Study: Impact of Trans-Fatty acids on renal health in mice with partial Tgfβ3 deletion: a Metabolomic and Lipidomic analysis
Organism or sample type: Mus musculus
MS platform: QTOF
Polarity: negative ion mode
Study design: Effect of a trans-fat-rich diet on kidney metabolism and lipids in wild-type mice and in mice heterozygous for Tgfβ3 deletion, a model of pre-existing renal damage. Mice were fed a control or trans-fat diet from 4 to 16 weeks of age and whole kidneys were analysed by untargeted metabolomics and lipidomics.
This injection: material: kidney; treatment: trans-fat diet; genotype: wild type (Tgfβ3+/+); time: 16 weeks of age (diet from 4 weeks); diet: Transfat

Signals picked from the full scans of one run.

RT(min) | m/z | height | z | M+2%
33.54 | 150.962 | 2.1e3 | - | -
33.54 | 88.934 | 2.1e3 | - | -
33.54 | 312.855 | 2.1e3 | - | -
33.54 | 148.955 | 2.0e3 | - | -
33.54 | 585.750 | 1.9e3 | - | -
33.54 | 171.875 | 1.9e3 | - | -
33.54 | 1065.992 | 1.7e3 | - | -
33.54 | 117.935 | 1.6e3 | - | -
33.54 | 116.898 | 1.5e3 | - | -
33.54 | 306.860 | 1.5e3 | - | -
33.54 | 194.952 | 1.4e3 | - | -
33.54 | 222.983 | 1.3e3 | - | -
33.54 | 601.729 | 1.3e3 | - | -
33.54 | 214.925 | 1.3e3 | - | -
33.54 | 90.925 | 1.2e3 | - | -
33.54 | 500.786 | 1.2e3 | - | -
33.54 | 98.939 | 1.1e3 | - | -
33.54 | 169.928 | 1.0e3 | - | -
33.54 | 674.956 | 1.0e3 | - | -
33.56 | 631.963 | 3.1e3 | - | -
33.56 | 178.994 | 2.6e3 | - | -
33.56 | 297.827 | 2.3e3 | - | -
33.56 | 303.862 | 2.1e3 | - | -
33.56 | 322.978 | 2.0e3 | - | -
33.56 | 272.979 | 1.9e3 | - | -
33.56 | 204.892 | 1.8e3 | - | -
33.56 | 1115.990 | 1.8e3 | - | -
33.56 | 451.970 | 1.6e3 | - | -
33.56 | 68.996 | 1.6e3 | - | -
33.57 | 93.035 | 3.6e3 | - | -
33.57 | 244.984 | 3.5e3 | - | -
33.57 | 1019.957 | 3.2e3 | - | -
33.57 | 128.900 | 2.7e3 | - | -
33.57 | 650.967 | 2.3e3 | - | -
33.57 | 197.891 | 2.3e3 | - | -
33.57 | 397.227 | 2.1e3 | - | -
33.57 | 600.969 | 1.9e3 | - | -
33.57 | 550.973 | 1.5e3 | - | -
33.59 | 146.869 | 3.6e3 | - | -
33.59 | 124.890 | 3.6e3 | - | -
33.59 | 166.866 | 3.6e3 | - | -
33.59 | 207.834 | 3.3e3 | - | -
33.59 | 353.202 | 3.3e3 | - | -
33.59 | 240.855 | 3.3e3 | - | -
33.59 | 235.859 | 3.2e3 | - | -
33.59 | 293.900 | 3.2e3 | - | -
33.59 | 123.902 | 3.0e3 | - | -
33.59 | 203.890 | 2.9e3 | - | -
33.59 | 168.990 | 2.9e3 | - | -
33.59 | 95.952 | 2.6e3 | - | -
33.59 | 107.907 | 2.4e3 | - | -
33.59 | 189.859 | 2.2e3 | - | -
33.59 | 200.991 | 2.0e3 | - | -
33.59 | 270.865 | 1.9e3 | - | -
33.59 | 139.007 | 1.9e3 | - | -
33.59 | 142.876 | 1.9e3 | - | -
33.59 | 292.900 | 1.8e3 | - | -
33.59 | 700.963 | 1.7e3 | - | -
33.59 | 377.949 | 1.6e3 | - | -
33.59 | 441.941 | 1.6e3 | - | -
33.59 | 342.829 | 1.6e3 | - | -
33.59 | 302.927 | 1.5e3 | - | -
33.59 | 109.904 | 1.5e3 | - | -
33.59 | 218.984 | 1.4e3 | - | -
33.59 | 449.970 | 1.4e3 | - | -
33.59 | 368.052 | 1.3e3 | - | -
33.59 | 211.935 | 1.2e3 | - | -
33.59 | 234.866 | 1.1e3 | - | -
33.59 | 268.982 | 1.1e3 | - | -
33.61 | 187.862 | 3.4e3 | - | -
33.61 | 199.899 | 2.9e3 | - | -
33.61 | 182.917 | 2.8e3 | - | -
33.61 | 205.840 | 2.7e3 | - | -
33.61 | 94.981 | 2.5e3 | - | -
33.61 | 201.894 | 1.8e3 | - | -
33.61 | 337.206 | 1.7e3 | - | -
33.61 | 257.936 | 1.4e3 | - | -
33.61 | 196.913 | 1.2e3 | - | -
33.61 | 326.851 | 1.2e3 | - | -
33.61 | 888.936 | 1.0e3 | - | -
33.61 | 371.957 | 1.0e3 | - | -
33.62 | 227.914 | 3.0e3 | - | -
33.62 | 447.974 | 2.5e3 | - | -
33.62 | 226.923 | 2.3e3 | - | -
33.62 | 271.939 | 1.6e3 | - | -
33.62 | 243.891 | 1.5e3 | - | -
33.62 | 750.960 | 1.3e3 | - | -
33.62 | 838.940 | 1.2e3 | - | -
33.64 | 426.968 | 3.1e3 | - | -
33.64 | 114.949 | 2.9e3 | - | -
33.64 | 400.973 | 1.7e3 | - | -
33.64 | 303.927 | 1.4e3 | - | -
33.64 | 271.919 | 1.3e3 | - | -
33.64 | 381.233 | 1.2e3 | - | -
33.64 | 326.831 | 1.0e3 | - | -
33.64 | 724.949 | 9.9e2 | - | -
33.66 | 323.128 | 1.0e3 | - | -
33.67 | 451.806 | 1.7e3 | - | -
33.69 | 353.859 | 2.1e3 | - | -
33.69 | 269.130 | 2.0e3 | - | -
33.69 | 162.951 | 1.6e3 | - | -
33.69 | 335.863 | 1.3e3 | - | -
33.69 | 444.009 | 1.2e3 | - | -
33.69 | 447.813 | 1.0e3 | - | -
33.71 | 162.933 | 1.7e3 | - | -
33.71 | 216.873 | 1.4e3 | - | -
33.71 | 186.879 | 1.3e3 | - | -
33.71 | 570.717 | 1.1e3 | - | -
33.71 | 439.813 | 1.0e3 | - | -
33.71 | 143.946 | 9.9e2 | - | -
33.72 | 105.014 | 2.4e3 | - | -
33.72 | 224.908 | 2.3e3 | - | -
33.72 | 158.939 | 2.2e3 | - | -
33.72 | 194.898 | 1.8e3 | - | -
33.72 | 420.792 | 1.4e3 | - | -
33.72 | 74.954 | 1.4e3 | - | -
33.72 | 460.002 | 1.1e3 | - | -
33.74 | 638.953 | 1.9e3 | - | -
33.74 | 181.977 | 1.9e3 | - | -
33.74 | 311.963 | 1.8e3 | - | -
33.74 | 150.914 | 1.5e3 | - | -
33.74 | 119.010 | 1.5e3 | - | -
33.74 | 177.975 | 1.5e3 | - | -
33.74 | 100.969 | 1.1e3 | - | -
33.74 | 556.738 | 1.1e3 | - | -
33.74 | 260.865 | 1.1e3 | - | -
33.74 | 140.996 | 9.7e2 | - | -
33.76 | 688.950 | 2.6e3 | - | -
33.76 | 488.963 | 1.1e3 | - | -
33.76 | 538.959 | 1.0e3 | - | -
33.76 | 158.890 | 9.9e2 | - | -
33.77 | 738.946 | 2.1e3 | - | -
33.77 | 498.788 | 1.8e3 | - | -
33.77 | 191.931 | 1.4e3 | - | -
33.77 | 588.956 | 1.3e3 | - | -
33.77 | 66.995 | 1.2e3 | - | -
33.79 | 118.943 | 2.6e3 | - | -
33.79 | 350.860 | 2.4e3 | - | -
33.79 | 208.916 | 1.3e3 | - | -
33.79 | 178.956 | 1.0e3 | - | -
33.79 | 219.872 | 9.7e2 | - | -
33.81 | 455.800 | 2.2e3 | - | -
33.81 | 388.969 | 2.0e3 | - | -
33.81 | 172.881 | 1.8e3 | - | -
33.81 | 438.966 | 1.1e3 | - | -
33.81 | 195.026 | 1.1e3 | - | -
33.81 | 234.914 | 1.1e3 | - | -
33.81 | 332.175 | 1.0e3 | - | -
33.82 | 221.968 | 3.0e3 | - | -
33.82 | 221.025 | 1.6e3 | - | -
33.84 | 90.998 | 3.4e3 | - | -
33.84 | 123.005 | 3.4e3 | - | -
33.84 | 253.921 | 2.1e3 | - | -
33.84 | 615.714 | 1.8e3 | - | -
33.84 | 660.710 | 1.7e3 | - | -
33.84 | 541.712 | 1.6e3 | - | -
33.84 | 354.859 | 9.8e2 | - | -
33.86 | 469.782 | 2.3e3 | - | -
33.87 | 225.002 | 1.5e3 | - | -
33.87 | 291.884 | 1.1e3 | - | -
33.87 | 163.985 | 1.1e3 | - | -
33.89 | 310.965 | 3.2e3 | - | -
33.89 | 379.786 | 1.1e3 | - | -
33.91 | 207.974 | 1.5e3 | - | -
33.92 | 132.941 | 1.9e3 | - | -
33.92 | 297.905 | 1.8e3 | - | -
33.92 | 788.943 | 1.6e3 | - | -
33.92 | 323.903 | 1.4e3 | - | -
33.92 | 308.880 | 1.0e3 | - | -
33.92 | 220.938 | 1.0e3 | - | -
33.94 | 267.970 | 9.9e2 | - | -
33.96 | 220.921 | 1.0e3 | - | -
33.96 | 239.018 | 1.0e3 | - | -
33.97 | 395.781 | 1.6e3 | - | -
33.99 | 146.884 | 1.7e3 | - | -
34.01 | 278.853 | 1.6e3 | - | -
34.01 | 119.010 | 1.6e3 | - | -
34.01 | 137.988 | 1.5e3 | - | -
34.01 | 239.905 | 1.5e3 | - | -
34.02 | 152.994 | 1.7e3 | - | -
34.02 | 424.785 | 1.5e3 | - | -
34.02 | 190.874 | 1.3e3 | - | -
34.02 | 255.944 | 1.2e3 | - | -
34.04 | 200.998 | 3.0e3 | - | -
34.04 | 148.965 | 1.2e3 | - | -
34.04 | 230.957 | 1.1e3 | - | -
34.06 | 426.892 | 1.9e3 | - | -
34.06 | 258.935 | 1.1e3 | - | -
34.07 | 307.969 | 1.3e3 | - | -
34.07 | 282.971 | 1.3e3 | - | -
34.09 | 237.951 | 1.1e3 | - | -
34.14 | 179.911 | 1.3e3 | - | -
34.14 | 838.939 | 1.1e3 | - | -
34.14 | 222.970 | 1.0e3 | - | -
34.16 | 262.971 | 9.7e2 | - | -
34.17 | 237.948 | 1.3e3 | - | -
34.24 | 248.964 | 1.1e3 | - | -
34.24 | 172.881 | 1.1e3 | - | -
34.24 | 294.958 | 1.0e3 | - | -
34.26 | 228.992 | 1.9e3 | - | -
